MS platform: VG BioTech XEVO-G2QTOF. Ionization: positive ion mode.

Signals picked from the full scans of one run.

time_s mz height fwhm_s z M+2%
558 160.098 1.5e2 1 - -
558 85.075 1.4e2 2 - -
558 227.205 1.4e2 2 - -
558 527.199 1.3e2 3 - -
559 156.990 3.0e2 1 - -
559 142.124 2.1e2 2 - -
559 281.249 2.6e2 3 - -
559 224.164 5.5e2 3 1 -
559 223.987 2.2e2 2 - -
559 91.503 2.0e2 2 - -
559 188.953 1.6e2 3 - -
559 176.092 1.7e2 2 - -
559 311.253 1.5e2 1 - -
560 326.373 3.3e2 1 - -
560 158.001 1.8e2 6 - -
560 255.232 2.4e2 2 - -
560 520.334 3.1e2 2 - -
560 112.519 2.2e2 3 - -
560 149.927 1.8e2 1 - -
560 449.108 2.9e2 5 - -
560 326.377 3.6e2 5 - -
560 190.955 2.0e2 1 - -
560 142.121 1.9e2 4 - -
560 158.982 1.4e2 3 - -
560 509.188 1.3e2 4 - -
561 113.017 2.8e2 3 - -
561 520.342 2.7e2 3 - -
563 158.004 2.4e2 5 - -
563 223.987 1.9e2 6 - -
563 140.996 1.3e2 3 - -
564 131.534 2.0e2 2 - -
564 251.136 1.3e2 4 - -
564 109.520 1.2e2 2 - -
564 188.962 1.4e2 3 - -
564 188.950 1.3e2 2 - -
565 139.986 3.8e2 4 - -
565 158.959 2.2e2 1 - -
565 147.933 2.0e2 2 - -
565 112.519 2.8e2 2 - -
565 160.095 1.6e2 2 - -
565 106.086 1.6e2 1 - -
566 149.932 1.6e2 2 - -
566 190.956 1.5e2 1 - -
566 91.503 2.8e2 3 - -
566 140.994 2.0e2 10 - -
566 99.512 1.6e2 2 - -
566 110.020 1.8e2 2 - -
566 381.079 1.8e2 4 - -
566 141.979 1.6e2 1 - -
566 331.282 1.3e2 1 - -
567 142.123 2.4e2 5 - -
567 131.534 1.6e2 1 - -
567 148.059 1.5e2 1 - -
567 165.982 1.3e2 1 - -
567 223.983 1.4e2 2 - -
567 279.232 3.1e2 1 - -
567 648.207 2.4e2 3 1 -
567 527.195 1.8e2 4 - -
568 141.982 2.5e2 10 - -
568 284.913 1.4e2 2 - -
568 353.211 1.4e2 1 - -
568 188.956 1.5e2 3 - -
568 186.981 3.1e2 10 - -
569 223.991 1.8e2 1 - -
569 158.963 2.3e2 3 - -
570 297.244 2.0e2 2 - -
570 190.958 1.8e2 2 - -
570 158.003 1.5e2 1 - -
570 163.034 2.1e2 3 - -
570 158.958 1.3e2 2 - -
571 186.985 2.6e2 4 - -
571 156.992 1.7e2 6 - -
571 381.079 1.5e2 2 - -
571 281.242 1.3e2 4 - -
571 335.196 1.2e2 4 - -
571 130.050 2.7e2 4 - -
571 648.227 2.2e2 5 - -
571 131.533 2.2e2 4 - -
572 224.165 5.0e2 7 - -
572 163.041 3.9e2 5 - -
572 131.530 2.4e2 4 - -
573 94.045 2.1e2 3 - -
573 449.100 1.5e2 5 - -
573 109.521 1.3e2 3 - -
573 225.196 1.2e2 5 - -
573 186.980 3.6e2 4 - -
573 521.264 1.6e2 2 - -
573 158.004 1.4e2 1 - -
574 113.103 1.4e2 3 - -
574 90.506 5.1e2 8 - -
574 140.998 1.3e2 3 - -
574 188.958 2.1e2 3 - -
574 158.959 2.4e2 5 - -
575 195.990 1.3e2 4 - -
575 355.413 2.2e2 1 - -
575 355.101 1.8e2 2 - -
575 449.113 1.4e2 3 - -
575 110.019 1.6e2 1 - -
575 158.000 1.6e2 7 - -
575 101.071 1.4e2 5 - -
576 355.406 2.8e2 1 - -
576 240.159 1.3e2 1 - -
576 163.039 4.9e2 8 - -
576 648.213 2.8e2 3 - -
576 281.248 2.1e2 2 - -
576 128.106 1.9e2 1 - -
576 147.932 2.6e2 1 - -
576 527.200 1.3e2 4 - -
576 190.955 1.5e2 2 - -
576 143.957 1.2e2 2 - -
577 160.096 2.0e2 5 - -
577 186.974 1.7e2 2 - -
577 113.103 1.4e2 1 - -
577 195.994 1.5e2 5 - -
578 140.994 2.4e2 5 - -
578 151.036 1.4e2 2 - -
578 113.101 1.4e2 3 - -
578 149.933 2.0e2 1 - -
578 114.014 1.4e2 2 - -
578 130.047 1.6e2 1 - -
578 113.014 2.5e2 2 - -
578 355.410 1.7e2 3 - -
578 188.956 1.4e2 3 - -
578 182.962 1.3e2 5 - -
578 381.078 1.2e2 2 - -
579 176.093 1.4e2 3 - -
579 128.108 1.5e2 2 - -
579 158.963 1.4e2 4 - -
579 147.931 1.7e2 2 - -
579 281.251 1.7e2 6 - -
579 648.224 1.5e2 2 - -
579 527.189 1.4e2 2 - -
580 91.504 2.3e2 3 - -
580 112.514 1.6e2 1 - -
580 130.050 1.4e2 3 - -
580 255.235 3.4e2 6 - -
580 223.985 2.7e2 2 - -
580 449.109 2.0e2 2 - -
580 186.987 1.3e2 1 - -
580 165.982 1.2e2 2 - -
581 171.152 1.9e2 1 - -
581 213.183 1.4e2 1 - -
581 110.020 1.5e2 4 - -
581 297.243 1.4e2 3 - -
581 149.930 1.8e2 3 - -
581 355.406 1.6e2 4 - -
582 156.991 2.1e2 7 - -
582 283.262 2.3e2 2 - -
582 153.129 1.9e2 4 - -
584 113.016 3.0e2 6 - -
584 142.120 2.2e2 5 - -
584 151.035 1.3e2 4 - -
584 163.033 3.0e2 4 - -
584 648.210 2.7e2 6 - -
584 255.226 2.7e2 4 - -
584 188.957 2.0e2 1 - -
585 176.094 2.5e2 2 - -
585 355.102 1.3e2 1 - -
585 141.983 2.3e2 2 - -
585 158.961 1.3e2 4 - -
585 94.044 1.6e2 1 - -
585 223.989 1.9e2 2 - -
586 140.992 1.5e2 4 - -
586 279.228 1.4e2 2 - -
586 143.958 1.6e2 3 - -
586 649.225 1.5e2 3 - -
586 128.109 1.7e2 1 - -
586 91.505 3.1e2 3 - -
586 648.197 2.1e2 2 1 -
586 149.928 1.9e2 4 - -
586 141.984 1.5e2 1 - -
587 449.109 2.0e2 1 - -
587 148.060 1.8e2 1 - -
587 130.048 1.6e2 4 - -
588 142.125 2.6e2 2 - -
588 251.141 1.6e2 1 - -
588 186.976 2.1e2 3 - -
588 281.250 1.9e2 4 - -
588 85.075 1.2e2 2 - -
588 449.107 2.0e2 3 - -
589 130.050 2.1e2 3 - -
589 381.081 1.5e2 1 - -
589 130.047 2.1e2 2 - -
589 454.291 2.1e2 3 - -
589 156.991 1.9e2 4 - -
589 151.035 1.4e2 3 - -
590 131.533 2.3e2 4 - -
590 101.070 1.2e2 1 - -
590 90.509 3.2e2 1 - -
590 223.991 2.8e2 2 - -
590 147.930 2.2e2 3 - -
590 111.523 2.2e2 2 - -
590 148.063 1.6e2 4 - -
590 496.342 5.2e2 6 - -
590 112.518 2.4e2 3 - -
591 281.245 2.4e2 2 - -
591 190.957 1.8e2 1 - -
591 186.980 3.8e2 7 - -
591 141.983 3.2e2 1 - -
591 497.349 1.8e2 2 - -
591 178.989 1.3e2 2 - -
591 283.262 1.9e2 1 - -
592 224.164 5.6e2 15 - -
592 195.992 1.6e2 3 - -
592 101.070 1.6e2 1 - -
592 648.219 2.1e2 2 - -
592 156.988 1.5e2 4 - -
592 160.099 1.5e2 3 - -
592 527.192 1.3e2 5 - -
592 225.196 1.3e2 3 - -
592 188.956 2.2e2 5 - -
594 110.019 2.4e2 3 - -
594 223.990 2.3e2 4 - -
594 91.503 2.7e2 2 - -
594 449.102 1.9e2 3 - -
594 381.079 1.5e2 3 - -
594 190.953 1.3e2 4 - -
595 255.236 2.5e2 5 - -
595 186.985 2.4e2 3 - -
595 225.168 1.5e2 2 - -
595 393.056 1.2e2 4 - -
596 140.997 2.3e2 1 - -
596 149.932 2.0e2 1 - -
596 279.229 2.2e2 7 - -
596 284.912 1.8e2 2 - -
596 188.959 1.4e2 3 - -
596 94.044 2.2e2 2 - -
596 91.505 1.7e2 4 - -
596 160.096 1.3e2 4 - -
596 156.993 2.0e2 1 - -
596 99.513 1.5e2 2 - -
596 106.086 1.3e2 5 - -
597 147.934 1.4e2 2 - -
597 165.981 1.3e2 2 - -
597 355.108 1.6e2 1 - -
597 158.964 1.2e2 4 - -
597 240.158 2.2e2 3 - -
597 131.533 1.8e2 7 - -
597 527.197 1.8e2 5 - -
597 648.212 2.8e2 8 - -
597 171.149 1.5e2 2 - -
598 648.200 1.4e2 2 - -
598 283.259 1.3e2 5 - -
598 151.037 1.3e2 2 - -
598 163.039 3.9e2 12 - -
598 101.071 1.5e2 2 - -
598 141.985 2.1e2 3 - -
598 182.963 1.8e2 3 - -
598 279.239 1.4e2 4 - -
599 112.520 2.7e2 2 - -
599 130.051 2.1e2 2 - -
599 223.987 2.2e2 1 - -
599 143.957 1.5e2 2 - -
599 153.126 1.5e2 2 - -
599 225.195 1.3e2 1 - -
600 190.956 2.1e2 2 - -
600 163.033 1.8e2 1 - -
600 355.103 1.4e2 7 - -
600 279.229 1.8e2 3 - -
600 109.521 1.3e2 1 - -
600 649.225 1.5e2 1 - -
601 224.168 4.4e2 2 - -
601 381.085 2.0e2 2 - -
601 156.991 2.4e2 2 - -
601 205.194 1.8e2 4 - -
601 281.253 1.7e2 3 - -
601 140.996 2.8e2 4 - -
601 91.506 1.8e2 1 - -
602 184.991 4.9e2 2 - -
602 176.092 1.7e2 2 - -
602 186.982 2.9e2 5 - -
602 188.957 1.9e2 5 - -
602 255.226 2.4e2 4 - -
602 284.906 1.6e2 6 - -
602 283.258 2.6e2 3 - -
602 131.533 2.0e2 4 - -
602 449.109 1.8e2 4 - -
602 648.223 1.8e2 2 - -
602 156.989 1.6e2 3 - -
603 283.266 3.0e2 5 - -
603 112.519 3.3e2 3 - -
603 186.978 2.6e2 3 - -
603 110.018 2.1e2 3 - -
603 114.016 1.4e2 5 - -
604 648.211 2.3e2 3 - -
604 255.231 2.2e2 3 - -
605 163.039 4.8e2 8 - -
605 156.991 2.2e2 1 - -
605 132.533 1.4e2 4 - -
605 251.141 2.0e2 4 - -
605 353.086 1.4e2 2 - -
605 85.077 1.7e2 1 - -
605 223.988 2.9e2 6 - -
605 284.913 2.0e2 4 - -
605 297.082 1.8e2 2 - -
606 449.102 1.9e2 2 - -
606 205.084 1.4e2 3 - -
606 279.236 1.4e2 2 - -
606 240.161 1.3e2 3 - -
606 149.931 1.9e2 10 - -
606 140.997 1.6e2 1 - -
606 151.034 1.6e2 2 - -
607 317.117 2.3e2 3 - -
607 449.113 2.4e2 2 - -
607 171.151 1.7e2 2 - -
608 186.981 4.6e2 10 - -
608 91.503 2.5e2 6 - -
608 223.992 2.0e2 3 - -
608 148.059 2.0e2 3 - -
608 110.022 1.7e2 2 - -
608 121.067 1.4e2 2 - -
608 279.155 2.5e2 2 - -
608 176.092 2.0e2 3 - -
608 130.048 2.5e2 5 - -
608 156.987 1.6e2 3 - -
608 160.978 1.4e2 2 - -
609 225.164 1.6e2 3 - -
609 381.075 1.5e2 3 - -
609 195.998 1.4e2 1 - -
609 255.227 1.3e2 3 - -
609 112.520 1.9e2 2 - -
609 147.930 1.9e2 1 - -
609 141.983 2.5e2 4 - -
609 267.264 1.8e2 2 - -
609 163.038 5.1e2 13 - -
609 188.957 2.2e2 7 - -
609 85.076 2.0e2 1 - -
609 158.962 1.5e2 3 - -
610 112.518 3.1e2 7 - -
610 131.532 2.1e2 4 - -
610 449.114 2.2e2 1 - -
610 279.233 1.7e2 1 - -
610 225.192 2.1e2 2 - -
610 354.405 1.6e2 3 - -
610 182.964 1.6e2 2 - -
610 128.108 1.4e2 3 - -
611 113.016 4.2e2 3 - -
611 283.263 4.1e2 5 - -
611 284.913 1.7e2 2 - -
611 449.100 2.3e2 3 - -
611 91.504 2.3e2 2 - -
611 142.987 1.4e2 2 - -
611 195.992 1.6e2 4 - -
611 84.080 1.4e2 1 - -
612 111.523 4.2e2 3 - -
612 223.987 3.1e2 2 - -
612 158.116 1.2e2 4 - -
612 284.267 1.7e2 1 - -
612 131.534 1.7e2 1 - -
612 89.506 1.2e2 2 - -
612 527.196 1.7e2 4 - -
612 190.953 1.6e2 1 - -
612 251.134 1.5e2 4 - -
612 648.194 1.3e2 2 - -
613 648.206 2.8e2 6 - -
613 90.506 5.4e2 1 - -
613 160.095 1.8e2 4 - -
613 297.242 1.9e2 2 - -
613 94.044 1.4e2 7 - -
615 220.538 1.7e2 3 - -
615 205.193 1.5e2 4 - -
615 160.099 1.5e2 3 - -
615 91.501 1.8e2 2 - -
615 381.081 1.3e2 4 - -
615 240.157 1.2e2 3 - -
616 163.035 3.5e2 3 - -
616 130.047 2.0e2 3 - -
616 281.248 1.3e2 1 - -
616 225.167 1.4e2 1 - -
616 90.506 5.0e2 2 - -
616 91.505 2.4e2 5 - -
616 148.060 2.6e2 5 - -
616 149.024 2.0e2 2 - -
616 110.020 2.0e2 4 - -
617 648.206 2.4e2 3 - -
617 205.189 1.6e2 2 - -
617 297.243 1.4e2 3 - -
617 109.521 1.4e2 2 - -
617 128.105 1.6e2 2 - -
617 241.215 1.5e2 2 - -
617 160.096 3.1e2 2 - -
617 355.100 2.4e2 3 - -
617 176.095 1.4e2 2 - -
618 223.990 3.8e2 7 - -
618 353.083 1.5e2 4 - -
618 223.985 3.3e2 2 - -
618 648.217 2.8e2 8 - -
618 186.977 2.2e2 2 - -
618 90.505 4.8e2 5 - -
618 130.049 2.7e2 3 - -
618 279.230 1.9e2 3 - -
618 284.906 1.6e2 2 - -
618 99.511 1.3e2 3 - -
618 101.069 1.7e2 6 - -
619 153.126 1.4e2 4 - -
619 94.044 2.1e2 2 - -
619 148.056 1.8e2 2 - -
619 182.958 1.7e2 4 - -
620 91.504 2.3e2 1 - -
620 251.139 1.8e2 3 - -
